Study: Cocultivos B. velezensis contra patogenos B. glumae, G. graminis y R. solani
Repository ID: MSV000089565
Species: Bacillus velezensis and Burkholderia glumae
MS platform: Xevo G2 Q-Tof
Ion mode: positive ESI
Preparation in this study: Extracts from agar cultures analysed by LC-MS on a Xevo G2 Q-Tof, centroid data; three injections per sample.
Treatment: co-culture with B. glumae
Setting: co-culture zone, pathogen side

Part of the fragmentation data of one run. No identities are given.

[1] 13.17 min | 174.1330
- INTENSE (above 33% of base peak): 144.0840,130.0681,117.0613,158.1004,91.0571
- MODERATE (8-33%): 118.0669,143.0762,115.0566,145.0889,131.0752,132.0849,106.0691,159.1057,77.0411
- FAINT (below 8%): 127.0580,103.0575,142.0755,128.0646,119.0740,157.0912

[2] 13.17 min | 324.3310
- INTENSE (above 33% of base peak): 324.3319,86.0993
- FAINT (below 8%): 156.1428,142.1257,87.1021,140.1075,170.1577,84.0826

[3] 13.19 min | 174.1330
- INTENSE (above 33% of base peak): 144.0839,130.0682,117.0612,158.0999
- MODERATE (8-33%): 91.0569,143.0763,118.0678,115.0563,132.0848,145.0893,131.0734,106.0685,159.1058,127.0574
- FAINT (below 8%): 77.0419,103.0579,157.0945,90.0479,128.0629,89.0418,116.0604,174.1297

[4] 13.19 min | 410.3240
- INTENSE (above 33% of base peak): 151.0786
- MODERATE (8-33%): 203.1108,189.0944,95.0887,191.1103,81.0727,152.0822,123.0837
- FAINT (below 8%): 150.0714,93.0725,107.0878,135.0843,190.1007,121.1040,205.1234,109.1043,105.0726,79.0573,204.1148,91.0576

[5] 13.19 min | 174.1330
- INTENSE (above 33% of base peak): 144.0839,130.0683,117.0607,158.1003
- MODERATE (8-33%): 91.0569,118.0679,143.0756,145.0871,132.0830,115.0569,77.0411,127.0574,131.0755
- FAINT (below 8%): 159.1051,106.0689,128.0574,103.0571,141.0720,157.0899

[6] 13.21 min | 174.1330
- INTENSE (above 33% of base peak): 144.0839,130.0681,91.0572,117.0609,158.0994
- MODERATE (8-33%): 118.0674,132.0830,143.0777,145.0895,159.1054,115.0567,127.0579,77.0422,131.0750,128.0575,103.0577
- FAINT (below 8%): 106.0681,90.0479,89.0410,174.1318,141.0709,157.0934

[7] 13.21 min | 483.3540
- INTENSE (above 33% of base peak): 95.0881,81.0726,423.3299,121.1024,174.1312,93.0726
- MODERATE (8-33%): 107.0879,167.9951,79.0577,391.0464,83.0119,244.0509,109.1031,105.0717,91.0581,424.3321,143.0878,149.1381,166.9823,192.0601,311.0964,135.1219

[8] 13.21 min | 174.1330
- INTENSE (above 33% of base peak): 144.0839,130.0676,158.1000
- MODERATE (8-33%): 117.0616,91.0573,118.0672,143.0770,132.0831,115.0561,145.0892,127.0569,131.0762,159.1044,77.0415
- FAINT (below 8%): 103.0575,106.0679,128.0533,89.0398,90.0490,93.0626,142.0681

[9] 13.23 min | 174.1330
- INTENSE (above 33% of base peak): 144.0840,130.0681,117.0609
- MODERATE (8-33%): 158.0997,91.0577,118.0682,115.0570,143.0744,132.0827,145.0878,127.0570,77.0423
- FAINT (below 8%): 159.1046,131.0750,103.0587,116.0609,128.0649,89.0435,106.0682,128.0507,90.0499

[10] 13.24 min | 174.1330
- INTENSE (above 33% of base peak): 144.0840,130.0679,158.1004,117.0606,91.0567
- MODERATE (8-33%): 143.0755,132.0835,118.0674,145.0905,115.0568,131.0747,77.0433,159.1039,127.0576,106.0692
- FAINT (below 8%): 128.0517,141.0734,103.0563,142.0758,89.0423,157.0911

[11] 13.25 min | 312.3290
- INTENSE (above 33% of base peak): 312.3307
- MODERATE (8-33%): 116.1097
- FAINT (below 8%): 72.0473,102.0944,130.1250,100.0800,144.1416,106.0902,95.0882

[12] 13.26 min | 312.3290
- INTENSE (above 33% of base peak): 312.3307
- MODERATE (8-33%): 116.1099
- FAINT (below 8%): 102.0949,72.0471,130.1255,100.0790,114.0937,144.1404,85.1041

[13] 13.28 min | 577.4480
- INTENSE (above 33% of base peak): 185.1577,383.3210,155.1465,95.0887
- MODERATE (8-33%): 174.1306,81.0736,267.0023,85.1051,405.3047,268.0068,221.0908,384.3162,167.9990,281.0501,186.1615
- FAINT (below 8%): 149.0454,137.1364,132.0802,214.1636,160.1173,71.0872,198.1320

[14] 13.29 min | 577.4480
- INTENSE (above 33% of base peak): 185.1576,383.3219,155.1461,95.0878
- MODERATE (8-33%): 384.3270,577.4499,405.2976,147.0658,266.9987,174.1312,281.0529,137.1346,85.1050,81.0715,186.1589
- FAINT (below 8%): 73.0494,167.9981,221.0877,400.9965,214.1590,267.0142,537.3470

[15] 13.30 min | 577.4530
- INTENSE (above 33% of base peak): 383.3200,185.1570,155.1465,95.0864,81.0722
- MODERATE (8-33%): 174.1305,577.4587,537.3438,449.2958,384.3270,405.2998,85.1036,167.9978,337.1973,267.0031,214.1632,149.0462
- FAINT (below 8%): 73.0499,335.1790,156.1490,538.3448,147.0687

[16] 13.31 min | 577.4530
- INTENSE (above 33% of base peak): 383.3212,185.1583,155.1454,537.3481,95.0887,449.2949,81.0727
- MODERATE (8-33%): 577.4604,405.3027,267.0049,174.1300,384.3271,167.9969,85.1040,337.2015,538.3508,71.0896,137.1372,147.0700,383.2151,186.1596
- FAINT (below 8%): 214.1626

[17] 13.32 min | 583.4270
- INTENSE (above 33% of base peak): 583.4257,439.3098
- FAINT (below 8%): 440.3127,381.2651,382.2708,180.1147,295.1949,397.2652

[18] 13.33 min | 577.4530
- INTENSE (above 33% of base peak): 155.1463,383.3211,537.3483,95.0881,185.1579,449.2930
- MODERATE (8-33%): 577.4577,538.3549,167.9956,405.3036,137.1323,384.3218,81.0727,85.1050,337.2017,174.1331,450.2955,281.0556,156.1506,365.2085,406.3084,198.1332

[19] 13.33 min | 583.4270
- INTENSE (above 33% of base peak): 583.4263
- MODERATE (8-33%): 439.3090
- FAINT (below 8%): 381.2682,440.3142,295.1884,180.1151,382.2714,174.1307,397.2597

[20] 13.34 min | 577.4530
- INTENSE (above 33% of base peak): 383.3224,155.1467,95.0889,185.1575,174.1310,449.2960
- MODERATE (8-33%): 537.3533,81.0722,168.0011,267.0089,405.3095,337.2063,221.0868,175.1328,386.2603,137.1375,149.0520,71.0907,118.0709,383.2156,85.1053,281.0580

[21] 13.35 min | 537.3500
- INTENSE (above 33% of base peak): 537.3491,449.2917,174.1302,337.2048,264.0957
- MODERATE (8-33%): 200.0652,175.1214,383.2099,365.1965,202.0624,371.2192,281.1386,235.0887,338.2050,471.3378,105.0713,267.1177,137.0930,209.0450,245.1527,195.0352,214.1649

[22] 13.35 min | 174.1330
- INTENSE (above 33% of base peak): 144.0838,130.0679,117.0602
- MODERATE (8-33%): 158.0988,91.0566,118.0681,145.0907,132.0830,143.0787,106.0674,115.0573,77.0411,159.1079,103.0560
- FAINT (below 8%): 127.0589,104.0589,131.0742,90.0475,151.0237,174.1310,142.0784,128.0566

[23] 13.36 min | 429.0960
- INTENSE (above 33% of base peak): 147.0684,73.0495,149.0498,324.9920
- MODERATE (8-33%): 341.0233,230.2519,207.0383,325.9907,326.9831,148.0693,415.1531,342.0233,150.0468
- FAINT (below 8%): 212.2413,209.0201,191.0037,131.0370,225.0490,208.0358,151.0467,174.1304

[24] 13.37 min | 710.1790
- INTENSE (above 33% of base peak): 710.1761
- FAINT (below 8%): 708.1749,347.2245,174.1311

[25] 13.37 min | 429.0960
- INTENSE (above 33% of base peak): 147.0691,73.0499,149.0486,324.9915
- MODERATE (8-33%): 341.0236,230.2531,207.0367,325.9927,148.0702
- FAINT (below 8%): 342.0247,191.0053,326.9889,150.0492,212.2434,415.1541,131.0384,225.0474

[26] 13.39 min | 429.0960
- INTENSE (above 33% of base peak): 147.0692,73.0500,149.0488,324.9917
- MODERATE (8-33%): 341.0230,207.0354,148.0689,230.2538,325.9934,326.9934,149.0700,191.0045
- FAINT (below 8%): 150.0515,342.0225,415.1491,343.0236,74.0509,151.0475,208.0313

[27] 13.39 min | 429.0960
- INTENSE (above 33% of base peak): 147.0689,73.0495,149.0485,324.9920
- MODERATE (8-33%): 341.0212,230.2508,207.0378,325.9917,326.9882,74.0514,148.0700,415.1544,342.0188
- FAINT (below 8%): 343.0225,151.0478,416.1623,150.0517,174.1295,208.0386,209.0161,209.0357,225.0454

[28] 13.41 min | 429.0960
- INTENSE (above 33% of base peak): 147.0692,73.0488,149.0486,324.9925
- MODERATE (8-33%): 341.0219,325.9982,230.2527,342.0208,415.1558,74.0492,148.0692,212.2387,150.0478,225.0529,277.0849
- FAINT (below 8%): 191.0072,215.1644,214.1646,131.0400,327.9873,343.0065,149.0710

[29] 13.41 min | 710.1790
- INTENSE (above 33% of base peak): 710.1763
- MODERATE (8-33%): 347.2251,683.4910
- FAINT (below 8%): 403.2529,708.1743,174.1301,348.2265,684.4967

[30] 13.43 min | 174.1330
- INTENSE (above 33% of base peak): 144.0837,130.0689,117.0611,158.1008,143.0763,91.0573
- MODERATE (8-33%): 118.0675,115.0561,132.0826,131.0752,77.0426,103.0573,145.0906,106.0683
- FAINT (below 8%): 116.0657,128.0529,90.0516,127.0554,159.1004,174.1326,89.0400,102.0524

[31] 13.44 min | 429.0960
- INTENSE (above 33% of base peak): 147.0664,73.0508,174.1331,341.0247
- MODERATE (8-33%): 324.9881,325.9853,208.0421,149.0540,105.0749,145.0942,148.0735,415.1477,199.1402,230.2522,367.2226,140.1234,326.9775,151.0473,231.2566,300.1711,412.2905,138.1294

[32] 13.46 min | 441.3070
- INTENSE (above 33% of base peak): 149.0504,147.0673,324.9922,73.0521,81.0738,384.9646,174.1320
- MODERATE (8-33%): 159.1234,168.1089,165.0921,95.0897,93.0717,135.0913,382.0205,121.1051,123.1213,441.3096,119.0928,214.1569,97.0650,105.0726,131.0840

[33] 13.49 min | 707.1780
- INTENSE (above 33% of base peak): 707.1772
- FAINT (below 8%): 447.1252,174.1335,449.1184,432.0971,242.0544,417.0848,357.0725,209.0332,269.0042,387.2826,100.0705,448.1282,434.1058,396.8967,284.0759,244.0531,526.9890,225.0688,73.0500

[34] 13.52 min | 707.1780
- INTENSE (above 33% of base peak): 707.1761
- FAINT (below 8%): 174.1315,447.1248,449.1202,341.2137,158.0963,448.1237,434.0922,347.2522,194.1443,175.1341,689.1160,186.1235,88.0232,465.0549,432.1048,417.0795,244.0645,242.0579,320.1563,218.0921,246.3086

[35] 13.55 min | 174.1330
- INTENSE (above 33% of base peak): 144.0845,130.0677,118.0662,117.0602,158.0987,91.0568
- MODERATE (8-33%): 143.0778,115.0570,145.0909,77.0410,92.0578,131.0735,132.0831,106.0669,127.0578
- FAINT (below 8%): 79.0562,159.1026,141.0722,146.0958,89.0394,174.1302,171.1017

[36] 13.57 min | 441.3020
- INTENSE (above 33% of base peak): 91.0527,313.1690,313.0227,174.1357,119.0883,313.6944,373.2062,147.0621,324.9909,369.2382,222.1294,73.0506,160.1101,406.2360,371.2249,144.0791,325.2169
- MODERATE (8-33%): 363.1770,135.0801,158.1041,207.0379,81.0713

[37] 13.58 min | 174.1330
- INTENSE (above 33% of base peak): 144.0840,158.1010,130.0689,117.0613
- MODERATE (8-33%): 145.0886,91.0561,118.0651,132.0836,143.0757,115.0585,103.0567,105.0717,131.0750
- FAINT (below 8%): 106.0683,127.0561,159.1024,141.0735,77.0423,116.0613,142.0832,128.0642,157.0881

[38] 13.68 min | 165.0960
- INTENSE (above 33% of base peak): 107.0515,91.0571,77.0422
- MODERATE (8-33%): 103.0583,79.0581,122.0753,135.0151,121.0680,109.1053,78.0465,115.0615,124.0889,108.0579,119.0884
- FAINT (below 8%): 81.0742,83.0635,104.0646,120.0904,139.0494,102.0511,65.0435,105.0692

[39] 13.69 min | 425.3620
- INTENSE (above 33% of base peak): 165.0946
- MODERATE (8-33%): 166.0983,137.0989,425.3671,164.0868,203.1100,81.0728
- FAINT (below 8%): 121.0673,95.0884,109.1043,136.0916,119.0892,205.1271,107.0886,93.0730,91.0570,138.1024,149.0994

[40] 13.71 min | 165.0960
- INTENSE (above 33% of base peak): 107.0526,122.0760
- MODERATE (8-33%): 77.0416,91.0573,79.0578,121.0704,104.0624,119.0881,127.0575,67.0560,78.0442,93.0720
- FAINT (below 8%): 92.0611,128.0669,103.0603,80.0609,124.0818,107.0862,81.0680,121.0984,124.0942,118.0752

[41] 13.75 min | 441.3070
- INTENSE (above 33% of base peak): 171.0137
- MODERATE (8-33%): 200.0673,132.0014,239.0789,102.9529,267.1196,107.0885,95.0881,130.9979,81.0738
- FAINT (below 8%): 109.1015,93.0760,181.0834,149.1373,199.0541,103.9557,209.0071,252.0824,165.0957,136.1198,284.9614,105.0755

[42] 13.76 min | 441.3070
- INTENSE (above 33% of base peak): 171.0133
- MODERATE (8-33%): 200.0687,239.0819,102.9504,199.0568,132.0032,267.1201
- FAINT (below 8%): 130.9944,174.1335,95.0894,185.0463,77.0378

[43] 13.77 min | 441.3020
- INTENSE (above 33% of base peak): 171.0148
- MODERATE (8-33%): 200.0664,102.9504,130.9924,239.0758
- FAINT (below 8%): 267.1193,132.0030,199.0594,211.1387,103.9569,165.0934,189.0195,328.0772

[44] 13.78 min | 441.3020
- INTENSE (above 33% of base peak): 171.0145
- MODERATE (8-33%): 200.0647,239.0755,132.0016,267.1237,130.9946,102.9523
- FAINT (below 8%): 107.0861,413.2673,109.1056,149.1376,199.0598,149.0060

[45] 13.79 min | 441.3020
- INTENSE (above 33% of base peak): 171.0144
- MODERATE (8-33%): 200.0686,370.2247,199.0602,132.0019,413.2612,105.0679,355.2217,385.2631,354.2156,169.9972,239.0825,191.1330,102.9517,167.0668,385.2222
- FAINT (below 8%): 168.0807,130.9942,274.1629,212.1219,273.2164,384.9619

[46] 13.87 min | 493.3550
- INTENSE (above 33% of base peak): 127.1149,109.1033,327.2593,327.0831
- MODERATE (8-33%): 383.1373,349.2412,328.0886,57.0734,67.0560
- FAINT (below 8%): 493.3577,328.2612,257.2737,179.1495,439.2085,117.0868,116.0541,462.4917,105.0734,459.3122,110.1008,325.1125,81.0748

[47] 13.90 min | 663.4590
- INTENSE (above 33% of base peak): 495.2715,439.2080,383.1447
- MODERATE (8-33%): 327.0819,496.2753,440.2112,551.3354,384.1479
- FAINT (below 8%): 328.0871,497.2773,552.3417

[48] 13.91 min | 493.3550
- INTENSE (above 33% of base peak): 327.0842,174.1341,127.1127
- MODERATE (8-33%): 109.1036,327.2518,175.1349,353.2010,116.0563,81.0716,193.0074
- FAINT (below 8%): 316.2201,171.1448,383.1406,480.3998,167.9943,282.2272,132.0853,214.1609,349.2350,447.2294,88.0240,434.2717

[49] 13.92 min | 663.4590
- INTENSE (above 33% of base peak): 495.2717,439.2091,383.1460,327.0831
- MODERATE (8-33%): 496.2761,440.2137,551.3380,384.1496
- FAINT (below 8%): 328.0870,552.3413

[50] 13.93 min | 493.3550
- INTENSE (above 33% of base peak): 174.1327,327.0829
- MODERATE (8-33%): 175.1346,127.1151,383.1397,132.0855,477.3515,97.0770
- FAINT (below 8%): 167.9981,145.0927,173.1365,118.0714,117.0658,134.1026,228.0904,111.0920,120.0804,218.1840,264.2782,121.1031,191.2344,95.0877

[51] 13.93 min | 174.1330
- INTENSE (above 33% of base peak): 144.0839,130.0675,117.0613,158.0997
- MODERATE (8-33%): 91.0568,118.0672,143.0759,115.0559,132.0834,106.0684,159.1062,131.0730,145.0915,77.0415,127.0569
- FAINT (below 8%): 103.0582,89.0418,128.0515,116.0630,141.0720,119.0731,157.0932

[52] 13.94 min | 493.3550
- INTENSE (above 33% of base peak): 174.1332
- MODERATE (8-33%): 327.0857,175.1317,116.0516,328.2620,95.0884,319.1226,133.0869,67.0581
- FAINT (below 8%): 81.0754,132.0831,478.3427,327.2566,214.1864,108.0800,232.1414,158.0964,125.1107,162.9863,136.1005,383.1477,162.1298

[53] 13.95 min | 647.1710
- INTENSE (above 33% of base peak): 647.1742
- FAINT (below 8%): 439.1979,343.2351,174.9581,239.0824,495.2625,327.0830,618.4326,244.0593,174.1293,268.9974,615.4267,383.1522,238.0760,571.3951,257.2297,483.2470,225.0862,633.3184,237.0894,585.3314,343.1574

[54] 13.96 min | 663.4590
- INTENSE (above 33% of base peak): 495.2718,439.2082,383.1458
- MODERATE (8-33%): 327.0821,496.2755,440.2114
- FAINT (below 8%): 384.1509,551.3368,552.3409

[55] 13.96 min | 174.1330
- INTENSE (above 33% of base peak): 144.0840,130.0681,117.0606
- MODERATE (8-33%): 91.0569,145.0865,158.1007,118.0681,143.0755,127.0560,131.0728,115.0566,132.0843,106.0665,103.0644
- FAINT (below 8%): 77.0416,93.0612,120.0806,159.1086,79.0598,92.0576,174.1328,116.0610

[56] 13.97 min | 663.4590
- INTENSE (above 33% of base peak): 495.2730,439.2086,383.1455
- MODERATE (8-33%): 327.0827,496.2760,440.2134,384.1477,551.3367
- FAINT (below 8%): 552.3354,328.0886,174.1301

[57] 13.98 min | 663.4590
- INTENSE (above 33% of base peak): 495.2716,439.2091,383.1452
- MODERATE (8-33%): 327.0825,496.2760,440.2104,551.3362
- FAINT (below 8%): 384.1478,328.0872

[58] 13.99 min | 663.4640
- INTENSE (above 33% of base peak): 495.2728,439.2080,383.1439,327.0825
- MODERATE (8-33%): 496.2757,440.2102
- FAINT (below 8%): 551.3351,384.1481,497.2774,328.0849

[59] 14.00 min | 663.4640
- INTENSE (above 33% of base peak): 495.2714,439.2069,383.1435
- MODERATE (8-33%): 327.0820,496.2734,440.2084,384.1465
- FAINT (below 8%): 551.3298,441.2100,174.1289,497.2757,552.3351

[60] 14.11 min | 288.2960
- INTENSE (above 33% of base peak): 88.0775,106.0900
- MODERATE (8-33%): 70.0681,270.2786,145.0921,89.0833
- FAINT (below 8%): 174.1370,273.1388,250.9810,91.0551,71.0723,85.1068,110.0856,69.0775,185.1282,220.1015,224.1270,196.1699,260.1061,102.0945,205.0177,146.0714

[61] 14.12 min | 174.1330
- INTENSE (above 33% of base peak): 144.0854,130.0669,158.1004,117.0596,132.0794,143.0748
- MODERATE (8-33%): 159.1035,115.0576,91.0568,118.0648,131.0691,128.0546,133.0898,145.0903,103.0573,89.0402
- FAINT (below 8%): 106.0625,105.0686,162.1270,115.0501,158.0031,119.0707

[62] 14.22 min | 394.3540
- INTENSE (above 33% of base peak): 134.0999,394.3523
- MODERATE (8-33%): 322.2578
- FAINT (below 8%): 106.0683,135.1031,323.2652

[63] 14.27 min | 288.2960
- INTENSE (above 33% of base peak): 88.0781,106.0897,70.0665
- MODERATE (8-33%): 248.9947,179.0025,250.9662,102.0934,89.0839,205.0162,251.0367,270.2794
- FAINT (below 8%): 107.0962,158.0995,110.1009,132.9377,186.1115,222.9500,248.1481,147.0066,232.1266,260.2064,203.0064
